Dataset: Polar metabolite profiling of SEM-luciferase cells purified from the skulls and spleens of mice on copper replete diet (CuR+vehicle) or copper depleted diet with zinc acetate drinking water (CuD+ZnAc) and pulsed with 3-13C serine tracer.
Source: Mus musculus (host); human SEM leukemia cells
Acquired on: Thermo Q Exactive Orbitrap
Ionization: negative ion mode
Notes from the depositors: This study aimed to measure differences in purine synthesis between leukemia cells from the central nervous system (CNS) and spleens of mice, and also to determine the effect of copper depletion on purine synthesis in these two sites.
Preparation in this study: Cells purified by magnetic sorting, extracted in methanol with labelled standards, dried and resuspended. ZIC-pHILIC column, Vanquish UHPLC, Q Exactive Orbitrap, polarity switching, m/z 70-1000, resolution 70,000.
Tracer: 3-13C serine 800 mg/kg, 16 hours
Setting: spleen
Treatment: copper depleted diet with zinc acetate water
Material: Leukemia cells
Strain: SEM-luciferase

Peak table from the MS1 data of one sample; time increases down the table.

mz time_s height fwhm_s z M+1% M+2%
138.020 934 1.1e6 66 - - -
197.997 934 1.4e5 14 - - -
175.019 934 1.2e5 13 - - -
241.036 934 9.7e4 74 - - -
384.962 934 9.1e4 26 - - -
520.832 934 7.4e4 14 - - -
182.029 934 7.4e4 20 - - -
125.900 935 1.7e5 22 - - -
383.970 935 1.6e5 24 - - -
445.952 935 9.7e4 15 - - -
136.892 935 8.7e4 41 - - -
139.040 935 7.9e4 72 - - -
231.993 936 1.5e5 19 - - -
123.999 939 1.8e6 42 - - -
111.009 939 1.6e6 46 - - -
112.988 939 4.7e5 24 - - -
184.992 939 4.5e5 18 - - -
335.009 939 3.6e5 26 - - -
227.022 939 8.5e4 82 - - -
100.012 939 8.1e4 21 - - -
141.002 940 1.6e6 16 1 8 -
117.020 940 1.3e6 46 - - -
382.966 940 1.0e6 24 - - -
362.994 940 3.0e5 42 - - -
225.005 940 2.8e5 29 - - -
163.041 940 8.5e4 72 - - -
205.036 940 8.3e4 66 - - -
169.099 940 7.8e4 18 - - -
259.047 940 7.6e4 22 - - -
365.010 941 1.2e5 19 - - -
219.176 941 8.7e4 20 - - -
271.988 942 2.7e5 18 - - -
216.052 942 8.3e4 19 - - -
137.044 942 7.6e4 68 - - -
103.040 942 7.5e4 16 - - -
125.901 943 1.7e5 24 - - -
197.996 943 1.6e5 7 - - -
175.033 943 1.1e5 16 - - -
351.004 943 8.5e4 19 - - -
155.000 946 6.1e5 9 - - -
208.935 947 2.0e5 90 - - -
395.950 947 1.7e5 20 - - -
175.017 947 1.2e5 79 - - -
91.030 947 9.4e4 28 - - -
444.967 948 1.4e5 24 - - -
394.993 948 7.6e4 107 - - -
408.005 951 1.5e5 22 - - -
154.004 952 9.6e4 14 - - -
120.046 952 7.7e4 51 - - -
175.033 953 1.2e5 15 - - -
390.475 953 7.9e4 27 - - -
99.009 956 1.3e6 11 - - -
389.477 956 3.5e5 25 2 39 -
779.964 956 1.8e5 35 - - -
197.979 956 1.4e5 13 - - -
194.906 958 1.9e6 153 - - -
112.988 959 4.9e5 19 - - -
196.904 959 1.2e5 60 - - -
197.997 960 1.6e5 48 - - -
171.988 961 8.0e4 32 - - -
191.057 961 7.7e4 47 - - -
111.009 965 1.5e6 11 - - -
99.009 965 1.1e6 41 - - -
309.986 968 9.3e4 21 - - -
200.009 968 8.3e4 59 - - -
273.884 969 1.1e5 68 - - -
130.088 969 7.3e4 12 - - -
117.020 972 1.3e6 14 - - -
112.988 973 3.8e5 6 - - -
125.900 973 1.6e5 26 - - -
231.975 974 2.1e5 27 - - -
353.976 975 2.3e5 21 - - -
175.017 975 1.2e5 64 - - -
222.041 976 7.8e4 14 - - -
261.967 978 3.6e5 18 - - -
381.989 979 4.9e5 21 1 15 -
215.057 980 8.4e4 97 - - -
286.913 981 1.1e5 33 - - -
117.020 982 1.1e6 7 - - -
138.020 984 8.9e5 7 - - -
111.009 986 1.6e6 24 - - -
112.988 986 4.5e5 18 - - -
123.999 987 1.5e6 47 - - -
215.093 987 8.3e4 7 - - -
499.151 988 7.8e4 58 - - -
160.026 988 7.4e4 8 - - -
80.965 989 1.4e6 42 - - -
313.932 989 2.8e5 70 - - -
210.932 989 9.3e4 73 - - -
130.015 989 8.7e4 19 - - -
269.249 989 8.3e4 98 - - -
94.984 989 7.9e4 12 - - -
114.936 989 7.3e4 28 - - -
235.954 991 3.0e5 92 - - -
406.904 991 1.5e5 84 - - -
136.863 994 8.4e4 48 - - -
112.988 995 4.2e5 7 - - -
125.900 995 1.8e5 26 - - -
134.865 995 1.4e5 68 - - -
138.020 996 9.5e5 57 - - -
